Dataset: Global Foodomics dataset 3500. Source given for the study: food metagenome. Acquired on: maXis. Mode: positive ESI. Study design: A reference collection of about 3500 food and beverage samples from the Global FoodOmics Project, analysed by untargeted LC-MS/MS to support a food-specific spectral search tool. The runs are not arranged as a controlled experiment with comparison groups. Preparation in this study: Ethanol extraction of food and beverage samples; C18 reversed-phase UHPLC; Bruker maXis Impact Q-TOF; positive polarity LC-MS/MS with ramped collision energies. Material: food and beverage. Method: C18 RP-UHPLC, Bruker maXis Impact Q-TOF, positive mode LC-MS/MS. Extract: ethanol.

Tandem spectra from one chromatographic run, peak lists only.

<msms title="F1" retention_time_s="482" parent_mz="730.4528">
<moz>89.063 133.088 177.115 283.267 284.271 377.272 727.437 727.942 728.438 730.447</moz>
<rel>0.027 0.053 0.023 0.424 0.078 0.058 0.082 0.062 0.039 1.000</rel>
</msms>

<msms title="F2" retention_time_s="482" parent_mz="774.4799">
<moz>89.063 133.088 177.114 283.267 284.270 771.465 771.966 772.464 772.969 774.473</moz>
<rel>0.025 0.062 0.030 0.393 0.083 0.072 0.074 0.040 0.022 1.000</rel>
</msms>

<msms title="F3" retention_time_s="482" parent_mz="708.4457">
<moz>89.063 133.088 177.115 283.267 284.270 287.153 705.425 705.925 706.427</moz>
<rel>0.085 0.145 0.080 1.000 0.198 0.048 0.237 0.138 0.072</rel>
</msms>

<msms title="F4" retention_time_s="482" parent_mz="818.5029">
<moz>89.062 133.088 177.115 184.076 283.267 284.271 815.491 815.993 816.495 818.500</moz>
<rel>0.021 0.053 0.027 0.033 0.416 0.081 0.060 0.071 0.052 1.000</rel>
</msms>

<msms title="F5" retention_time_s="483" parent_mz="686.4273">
<moz>89.061 133.088 177.114 283.267 284.271 683.413 683.916 684.412 686.420</moz>
<rel>0.042 0.095 0.032 0.606 0.112 0.104 0.089 0.036 1.000</rel>
</msms>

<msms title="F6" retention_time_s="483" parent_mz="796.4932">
<moz>89.063 133.088 177.114 283.267 284.270 793.478 793.980 794.481 796.488</moz>
<rel>0.032 0.063 0.021 0.458 0.083 0.065 0.059 0.034 1.000</rel>
</msms>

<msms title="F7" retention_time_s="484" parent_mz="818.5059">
<moz>89.062 133.088 177.113 184.075 283.268 284.271 815.492 815.995 816.496 818.502</moz>
<rel>0.026 0.065 0.023 0.028 0.455 0.093 0.080 0.065 0.043 1.000</rel>
</msms>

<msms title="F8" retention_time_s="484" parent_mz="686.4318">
<moz>89.063 133.088 177.115 283.268 284.271 683.411 683.916 684.414 686.422</moz>
<rel>0.028 0.079 0.033 0.563 0.100 0.095 0.081 0.041 1.000</rel>
</msms>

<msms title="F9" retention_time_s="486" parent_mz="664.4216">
<moz>89.063 133.088 177.115 184.076 283.268 284.272 661.404 661.905 662.404</moz>
<rel>0.058 0.123 0.064 0.042 1.000 0.220 0.176 0.108 0.065</rel>
</msms>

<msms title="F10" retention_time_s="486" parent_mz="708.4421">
<moz>89.062 133.089 177.114 283.268 284.271 705.428 705.930 706.431 708.436</moz>
<rel>0.026 0.063 0.025 0.536 0.117 0.092 0.074 0.034 1.000</rel>
</msms>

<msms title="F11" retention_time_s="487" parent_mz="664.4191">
<moz>89.062 133.088 283.268 284.273 661.399 661.904 662.406 664.409</moz>
<rel>0.039 0.080 0.638 0.118 0.104 0.069 0.036 1.000</rel>
</msms>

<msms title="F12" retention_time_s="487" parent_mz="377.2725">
<moz>131.005 149.014 167.027 263.241 319.201 320.199 337.211 338.213 355.219 377.271</moz>
<rel>0.128 0.062 0.032 0.032 0.074 0.049 0.269 0.145 0.034 1.000</rel>
</msms>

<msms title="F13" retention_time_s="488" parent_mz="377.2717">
<moz>95.091 131.004 149.015 197.123 319.199 320.202 337.208 338.211 339.216 377.272</moz>
<rel>0.035 0.166 0.119 0.029 0.110 0.041 0.296 0.188 0.036 1.000</rel>
</msms>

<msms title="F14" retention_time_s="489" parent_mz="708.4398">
<moz>89.062 133.088 177.115 283.267 284.271 705.425 705.925 706.430 708.435</moz>
<rel>0.025 0.045 0.026 0.450 0.086 0.062 0.056 0.025 1.000</rel>
</msms>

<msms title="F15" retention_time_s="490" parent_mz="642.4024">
<moz>89.062 133.088 255.234 283.267 284.270 639.388 639.888 640.392 642.394</moz>
<rel>0.069 0.096 0.059 0.744 0.127 0.102 0.058 0.043 1.000</rel>
</msms>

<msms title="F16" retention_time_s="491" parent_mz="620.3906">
<moz>283.267 393.975 413.982 415.977 455.993 475.999 477.995 540.012 558.022 620.381</moz>
<rel>0.341 0.215 0.126 0.168 0.173 0.236 0.366 1.000 0.319 0.466</rel>
</msms>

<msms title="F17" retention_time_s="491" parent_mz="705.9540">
<moz>133.088 155.072 184.078 283.267 284.271 348.293 664.404</moz>
<rel>0.083 0.040 0.078 1.000 0.196 0.040 0.044</rel>
</msms>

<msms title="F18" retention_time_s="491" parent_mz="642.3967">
<moz>89.061 133.088 283.266 284.270 639.381 639.894 642.393</moz>
<rel>0.036 0.072 0.529 0.113 0.082 0.046 1.000</rel>
</msms>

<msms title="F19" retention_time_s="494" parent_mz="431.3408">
<moz>81.073 83.087 95.087 109.103 121.103 135.119 247.245 265.256 339.293 340.298</moz>
<rel>0.072 0.100 0.113 0.102 0.127 0.121 0.122 0.128 1.000 0.238</rel>
</msms>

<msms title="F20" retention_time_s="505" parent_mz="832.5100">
<moz>177.109 184.074 269.249 311.295 353.267 622.025 830.497 830.552 830.992 832.505</moz>
<rel>0.032 0.233 0.031 0.163 0.029 0.058 0.045 0.029 0.030 1.000</rel>
</msms>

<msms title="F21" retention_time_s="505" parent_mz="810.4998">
<moz>133.086 184.073 311.297 312.298 353.267 354.265 365.107 807.988 808.479 810.494</moz>
<rel>0.051 0.414 0.191 0.047 0.218 0.043 0.043 0.039 0.036 1.000</rel>
</msms>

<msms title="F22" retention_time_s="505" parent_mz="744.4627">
<moz>80.949 306.281 308.295 309.300 311.297 313.204 313.276 331.215 353.265 415.240</moz>
<rel>0.454 0.658 1.000 0.265 0.335 0.171 0.230 0.200 0.191 0.538</rel>
</msms>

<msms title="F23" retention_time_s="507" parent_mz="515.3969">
<moz>112.029 131.003 223.050 231.143 295.196 313.206 331.215 350.260 350.760 387.242</moz>
<rel>0.266 0.141 0.216 0.554 0.112 0.265 0.388 1.000 0.502 0.440</rel>
</msms>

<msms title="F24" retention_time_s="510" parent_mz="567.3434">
<moz>281.297 282.280 283.262 283.282 299.306 309.325 310.311 311.304 327.339 567.345</moz>
<rel>0.128 0.669 0.153 0.159 0.176 0.111 0.499 0.195 0.202 1.000</rel>
</msms>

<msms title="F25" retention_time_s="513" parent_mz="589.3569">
<moz>133.085 283.263 284.266 311.295 587.546 589.355</moz>
<rel>0.008 0.170 0.035 0.016 0.042 1.000</rel>
</msms>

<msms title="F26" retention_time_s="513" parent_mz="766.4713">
<moz>89.061 133.086 311.294 312.299 457.230 525.290 763.453 763.532 763.957 766.468</moz>
<rel>0.019 0.051 0.240 0.078 0.019 0.023 0.026 0.018 0.027 1.000</rel>
</msms>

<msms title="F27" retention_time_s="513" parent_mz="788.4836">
<moz>133.087 184.074 185.077 311.295 312.297 785.474 785.973 788.480</moz>
<rel>0.058 0.529 0.042 0.292 0.084 0.031 0.022 1.000</rel>
</msms>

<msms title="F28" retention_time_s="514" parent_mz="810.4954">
<moz>89.060 133.086 177.112 184.075 311.294 312.298 807.482 807.989 808.482 810.493</moz>
<rel>0.017 0.054 0.025 0.044 0.274 0.061 0.023 0.018 0.016 1.000</rel>
</msms>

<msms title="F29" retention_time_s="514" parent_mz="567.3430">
<moz>89.061 282.279 283.264 284.268 299.308 310.311 311.298 327.337 564.336 567.343</moz>
<rel>0.008 0.036 0.161 0.033 0.010 0.033 0.018 0.009 0.007 1.000</rel>
</msms>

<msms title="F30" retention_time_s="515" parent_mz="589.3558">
<moz>133.084 283.264 284.266 285.268 311.294 312.304 437.233 586.340 587.547 589.354</moz>
<rel>0.026 0.237 0.052 0.018 0.042 0.017 0.016 0.031 0.156 1.000</rel>
</msms>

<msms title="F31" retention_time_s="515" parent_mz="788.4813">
<moz>89.061 133.087 177.114 184.073 185.077 311.295 312.298 339.221 437.238 788.480</moz>
<rel>0.037 0.055 0.027 0.343 0.024 0.354 0.083 0.024 0.021 1.000</rel>
</msms>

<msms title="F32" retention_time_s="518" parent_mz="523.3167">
<moz>89.064 184.072 283.263 284.266 285.270 339.223 520.345 523.316</moz>
<rel>0.024 0.079 0.488 0.121 0.022 0.023 0.020 1.000</rel>
</msms>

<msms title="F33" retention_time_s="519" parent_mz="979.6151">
<moz>283.263 284.266 979.615</moz>
<rel>0.034 0.019 1.000</rel>
</msms>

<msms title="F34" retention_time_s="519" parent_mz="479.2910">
<moz>133.087 182.069 233.071 251.079 277.095 283.264 284.269 476.281 476.786 479.291</moz>
<rel>0.027 0.025 0.029 0.030 0.023 0.464 0.106 0.072 0.034 1.000</rel>
</msms>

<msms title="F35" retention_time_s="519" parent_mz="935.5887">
<moz>283.263 284.266 935.589</moz>
<rel>0.023 0.014 1.000</rel>
</msms>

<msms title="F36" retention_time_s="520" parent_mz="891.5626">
<moz>283.264 284.267 311.295 891.563</moz>
<rel>0.017 0.010 0.006 1.000</rel>
</msms>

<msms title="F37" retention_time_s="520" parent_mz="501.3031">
<moz>133.086 283.263 284.268 501.306</moz>
<rel>0.059 1.000 0.174 0.157</rel>
</msms>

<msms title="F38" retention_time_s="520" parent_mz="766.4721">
<moz>89.060 133.086 177.112 311.295 312.299 722.445 763.461 764.465 766.467</moz>
<rel>0.039 0.063 0.018 0.425 0.096 0.017 0.024 0.018 1.000</rel>
</msms>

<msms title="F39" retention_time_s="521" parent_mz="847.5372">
<moz>283.265 284.266 311.295 847.538</moz>
<rel>0.011 0.008 0.010 1.000</rel>
</msms>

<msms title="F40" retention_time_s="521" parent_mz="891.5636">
<moz>184.074 283.263 284.271 311.295 744.464 766.969 803.510 804.514 832.512 891.563</moz>
<rel>0.009 0.049 0.017 0.019 0.007 0.009 0.009 0.011 0.011 1.000</rel>
</msms>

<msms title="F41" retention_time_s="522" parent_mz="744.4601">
<moz>89.061 133.086 177.112 306.279 308.295 311.295 312.298 741.445 741.944 744.454</moz>
<rel>0.028 0.064 0.022 0.045 0.070 0.503 0.128 0.039 0.027 1.000</rel>
</msms>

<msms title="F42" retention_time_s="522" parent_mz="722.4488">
<moz>133.087 177.112 311.295 312.299 719.433 719.929 722.441</moz>
<rel>0.068 0.034 0.487 0.132 0.041 0.024 1.000</rel>
</msms>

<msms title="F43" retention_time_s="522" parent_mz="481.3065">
<moz>283.265 284.270 478.295 481.307</moz>
<rel>0.156 0.042 0.044 1.000</rel>
</msms>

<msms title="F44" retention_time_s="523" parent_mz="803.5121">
<moz>184.073 283.264 284.266 311.295 312.298 744.453 766.470 766.970 803.512</moz>
<rel>0.006 0.010 0.007 0.022 0.006 0.006 0.006 0.005 1.000</rel>
</msms>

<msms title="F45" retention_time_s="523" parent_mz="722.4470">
<moz>89.060 133.087 177.113 311.295 312.299 719.432 719.934 722.442</moz>
<rel>0.025 0.072 0.022 0.504 0.102 0.047 0.032 1.000</rel>
</msms>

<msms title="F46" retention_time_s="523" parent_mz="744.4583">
<moz>89.061 133.088 177.111 306.279 308.296 311.295 312.299 741.446 741.949 744.454</moz>
<rel>0.019 0.053 0.018 0.045 0.063 0.390 0.093 0.021 0.028 1.000</rel>
</msms>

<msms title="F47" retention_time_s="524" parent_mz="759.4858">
<moz>184.074 283.263 311.296 312.296 700.433 700.926 722.449 722.944 739.424 759.485</moz>
<rel>0.049 0.008 0.044 0.022 0.019 0.012 0.015 0.010 0.007 1.000</rel>
</msms>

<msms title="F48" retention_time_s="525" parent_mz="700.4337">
<moz>89.061 133.087 177.113 311.295 312.300 697.414 697.924 698.419 700.427</moz>
<rel>0.022 0.044 0.021 0.485 0.089 0.044 0.026 0.022 1.000</rel>
</msms>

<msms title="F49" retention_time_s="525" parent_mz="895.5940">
<moz>184.074 283.262 284.266 722.943 760.492 808.551 891.562 892.564 893.567 895.593</moz>
<rel>0.015 0.023 0.026 0.015 0.011 0.017 0.143 0.214 0.081 1.000</rel>
</msms>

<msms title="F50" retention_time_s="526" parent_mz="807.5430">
<moz>283.263 284.267 804.515 807.543</moz>
<rel>0.012 0.011 0.006 1.000</rel>
</msms>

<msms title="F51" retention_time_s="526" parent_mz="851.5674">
<moz>184.076 283.263 284.266 766.469 847.530 848.535 849.545 851.569</moz>
<rel>0.009 0.032 0.013 0.006 0.030 0.053 0.027 1.000</rel>
</msms>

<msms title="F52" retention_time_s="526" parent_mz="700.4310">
<moz>89.060 133.086 177.113 283.263 311.295 312.299 697.413 697.915 700.429</moz>
<rel>0.025 0.026 0.022 0.023 0.390 0.085 0.038 0.020 1.000</rel>
</msms>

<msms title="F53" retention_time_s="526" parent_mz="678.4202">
<moz>133.087 177.114 311.295 312.297 675.406 675.907 678.415</moz>
<rel>0.043 0.023 0.406 0.084 0.028 0.022 1.000</rel>
</msms>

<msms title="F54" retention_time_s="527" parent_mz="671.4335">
<moz>311.295 312.298 634.393 671.434</moz>
<rel>0.273 0.095 0.042 1.000</rel>
</msms>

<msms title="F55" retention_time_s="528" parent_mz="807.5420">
<moz>146.981 184.073 283.266 311.297 605.557 627.533 803.516 804.514 805.521 807.543</moz>
<rel>0.013 0.033 0.013 0.016 0.010 0.010 0.045 0.109 0.063 1.000</rel>
</msms>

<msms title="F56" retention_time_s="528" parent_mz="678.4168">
<moz>89.060 184.082 311.296 312.301 675.463 676.468 678.415</moz>
<rel>0.029 0.023 0.325 0.072 0.555 0.286 1.000</rel>
</msms>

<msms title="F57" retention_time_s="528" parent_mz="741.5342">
<moz>133.086 283.264 284.266 306.279 308.294 311.296</moz>
<rel>0.041 1.000 0.166 0.105 0.122 0.063</rel>
</msms>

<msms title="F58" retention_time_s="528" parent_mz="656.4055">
<moz>195.122 283.262 284.267 311.296 312.294 653.399 654.413 656.402</moz>
<rel>0.024 0.346 0.088 0.440 0.051 0.030 0.024 1.000</rel>
</msms>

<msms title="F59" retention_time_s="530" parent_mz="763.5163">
<moz>184.072 309.282 457.231 759.480 760.487 761.492 763.516</moz>
<rel>0.327 0.043 0.080 0.136 1.000 0.333 0.568</rel>
</msms>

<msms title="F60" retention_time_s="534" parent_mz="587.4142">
<moz>311.299 558.020 587.413</moz>
<rel>0.033 0.049 1.000</rel>
</msms>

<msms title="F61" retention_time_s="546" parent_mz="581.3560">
<moz>311.296 581.359</moz>
<rel>0.135 1.000</rel>
</msms>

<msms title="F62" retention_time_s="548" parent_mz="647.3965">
<moz>311.296 312.296 647.397</moz>
<rel>0.096 0.029 1.000</rel>
</msms>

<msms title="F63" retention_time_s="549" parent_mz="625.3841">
<moz>477.987 540.005 558.018 622.028 623.031 625.384</moz>
<rel>0.049 0.130 0.046 1.000 0.237 0.211</rel>
</msms>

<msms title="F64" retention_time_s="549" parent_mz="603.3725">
<moz>133.087 311.295 312.295 365.100 603.372</moz>
<rel>0.006 0.090 0.025 0.006 1.000</rel>
</msms>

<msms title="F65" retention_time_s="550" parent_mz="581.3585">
<moz>89.062 311.295 312.298 313.302 581.358</moz>
<rel>0.008 0.117 0.021 0.007 1.000</rel>
</msms>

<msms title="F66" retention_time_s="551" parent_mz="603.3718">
<moz>184.074 311.296 312.300 365.106 601.424 603.371</moz>
<rel>0.013 0.116 0.022 0.018 0.045 1.000</rel>
</msms>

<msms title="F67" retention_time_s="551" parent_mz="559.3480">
<moz>89.062 133.089 311.296 312.298 559.345</moz>
<rel>0.009 0.010 0.178 0.032 1.000</rel>
</msms>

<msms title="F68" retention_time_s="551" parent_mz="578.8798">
<moz>311.295 312.301</moz>
<rel>1.000 0.227</rel>
</msms>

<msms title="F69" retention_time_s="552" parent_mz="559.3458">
<moz>311.294 312.298 557.408 559.345</moz>
<rel>0.078 0.022 0.006 1.000</rel>
</msms>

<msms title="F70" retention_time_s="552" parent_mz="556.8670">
<moz>311.296 312.297</moz>
<rel>1.000 0.176</rel>
</msms>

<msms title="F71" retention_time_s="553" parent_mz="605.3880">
<moz>311.295 537.330 537.835 603.370 603.457 603.864 605.387</moz>
<rel>0.154 0.082 0.094 0.250 0.055 0.194 1.000</rel>
</msms>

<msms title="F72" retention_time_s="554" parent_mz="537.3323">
<moz>282.282 311.295 312.298 435.215 537.332</moz>
<rel>0.014 0.105 0.039 0.009 1.000</rel>
</msms>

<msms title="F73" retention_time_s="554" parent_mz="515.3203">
<moz>311.294 312.298 513.368 515.319</moz>
<rel>0.182 0.022 0.013 1.000</rel>
</msms>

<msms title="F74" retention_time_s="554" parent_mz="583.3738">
<moz>311.298 312.299 515.308 558.015 581.361 581.860 583.374</moz>
<rel>0.100 0.059 0.029 0.055 0.155 0.090 1.000</rel>
</msms>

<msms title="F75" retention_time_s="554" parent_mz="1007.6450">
<moz>306.284 308.296 311.297 312.293 313.297 603.535 1004.685 1007.645</moz>
<rel>0.008 0.009 0.025 0.010 0.005 0.007 0.006 1.000</rel>
</msms>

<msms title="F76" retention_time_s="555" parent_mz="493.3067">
<moz>184.073 311.294 312.299 493.306</moz>
<rel>0.074 0.241 0.043 1.000</rel>
</msms>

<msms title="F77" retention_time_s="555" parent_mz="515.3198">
<moz>133.091 184.072 311.296 312.300 515.318</moz>
<rel>0.080 0.088 1.000 0.232 0.838</rel>
</msms>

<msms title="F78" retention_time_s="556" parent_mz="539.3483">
<moz>282.280 311.295 312.299 537.334 539.348</moz>
<rel>0.021 0.147 0.033 0.025 1.000</rel>
</msms>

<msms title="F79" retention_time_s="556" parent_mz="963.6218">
<moz>133.087 311.295 312.298 963.621</moz>
<rel>0.005 0.021 0.018 1.000</rel>
</msms>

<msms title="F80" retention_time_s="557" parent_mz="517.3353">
<moz>184.073 311.295 312.295 515.323 517.335</moz>
<rel>0.015 0.113 0.027 0.017 1.000</rel>
</msms>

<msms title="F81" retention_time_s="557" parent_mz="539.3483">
<moz>203.054 282.279 299.305 311.300 537.329 537.839 539.348</moz>
<rel>0.056 0.122 0.077 0.259 0.271 0.149 1.000</rel>
</msms>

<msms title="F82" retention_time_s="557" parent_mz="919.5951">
<moz>184.076 311.294 312.300 599.501 721.484 780.549 919.596</moz>
<rel>0.021 0.027 0.013 0.007 0.006 0.011 1.000</rel>
</msms>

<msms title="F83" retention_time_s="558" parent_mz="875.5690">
<moz>184.073 311.295 312.301 875.569</moz>
<rel>0.007 0.010 0.009 1.000</rel>
</msms>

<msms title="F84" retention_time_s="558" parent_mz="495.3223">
<moz>184.075 311.294 312.299 495.322</moz>
<rel>0.042 0.146 0.048 1.000</rel>
</msms>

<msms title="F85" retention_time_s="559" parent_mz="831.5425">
<moz>184.076 311.297 312.300 831.542</moz>
<rel>0.006 0.005 0.008 1.000</rel>
</msms>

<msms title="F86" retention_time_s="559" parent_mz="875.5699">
<moz>133.087 177.113 184.070 311.296 312.302 599.509 787.527 875.566</moz>
<rel>0.040 0.029 0.030 0.218 0.052 0.030 0.036 1.000</rel>
</msms>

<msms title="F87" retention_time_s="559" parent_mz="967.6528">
<moz>311.292 312.298 780.557 831.549 832.549 963.625 964.637 965.616 967.652</moz>
<rel>0.036 0.024 0.017 0.043 0.024 0.078 0.082 0.031 1.000</rel>
</msms>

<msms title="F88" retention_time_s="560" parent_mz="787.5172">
<moz>184.074 185.077 787.517</moz>
<rel>1.000 0.046 0.782</rel>
</msms>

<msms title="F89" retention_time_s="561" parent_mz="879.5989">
<moz>305.978 311.296 312.298 879.599</moz>
<rel>0.006 0.017 0.016 1.000</rel>
</msms>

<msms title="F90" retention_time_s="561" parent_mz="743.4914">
<moz>184.072 306.279 307.283 308.294 309.304 339.289 603.533 604.539 605.544 743.490</moz>
<rel>0.021 0.099 0.036 0.061 0.015 0.016 0.141 0.052 0.021 1.000</rel>
</msms>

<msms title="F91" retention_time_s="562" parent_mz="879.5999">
<moz>184.070 305.980 311.294 312.297 875.567 876.567 877.585 879.600</moz>
<rel>0.005 0.026 0.018 0.014 0.008 0.020 0.009 1.000</rel>
</msms>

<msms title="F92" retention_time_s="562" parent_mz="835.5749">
<moz>311.294 312.297 833.554 835.574</moz>
<rel>0.011 0.008 0.006 1.000</rel>
</msms>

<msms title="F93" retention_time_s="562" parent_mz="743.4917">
<moz>184.073 306.279 307.284 308.294 309.300 339.289 603.535 604.538 605.545 743.489</moz>
<rel>0.103 0.658 0.196 0.367 0.070 0.087 0.986 0.340 0.081 1.000</rel>
</msms>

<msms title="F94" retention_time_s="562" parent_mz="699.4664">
<moz>184.073 599.495 601.514 602.522 603.536 604.538 699.464</moz>
<rel>0.035 0.035 0.065 0.031 0.033 0.037 1.000</rel>
</msms>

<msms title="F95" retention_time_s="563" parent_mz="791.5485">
<moz>184.074 185.077 788.614 789.619 791.548</moz>
<rel>0.313 0.024 0.028 0.017 1.000</rel>
</msms>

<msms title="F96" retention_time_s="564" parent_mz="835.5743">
<moz>184.073 312.299 573.487 574.495 577.517 780.545 831.553 832.542 833.543 835.574</moz>
<rel>0.036 0.026 0.033 0.017 0.035 0.017 0.048 0.136 0.053 1.000</rel>
</msms>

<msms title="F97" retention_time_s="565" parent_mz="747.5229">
<moz>311.293 312.298 603.535 604.539 747.522</moz>
<rel>0.008 0.009 0.028 0.012 1.000</rel>
</msms>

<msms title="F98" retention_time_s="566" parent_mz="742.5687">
<moz>133.086 306.280 307.281 308.296 309.298 311.294 312.298 603.534 604.540 742.573</moz>
<rel>0.051 0.334 0.058 0.175 0.055 1.000 0.219 0.388 0.117 0.051</rel>
</msms>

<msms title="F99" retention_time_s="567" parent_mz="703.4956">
<moz>184.073 312.298 365.108 603.535 699.978 700.479 703.496</moz>
<rel>0.014 0.010 0.005 0.012 0.008 0.009 1.000</rel>
</msms>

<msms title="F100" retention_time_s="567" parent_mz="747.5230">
<moz>184.070 265.254 308.292 603.536 604.538 605.551 743.489 744.492 745.503 747.522</moz>
<rel>0.057 0.047 0.054 0.535 0.306 0.069 0.049 0.220 0.085 1.000</rel>
</msms>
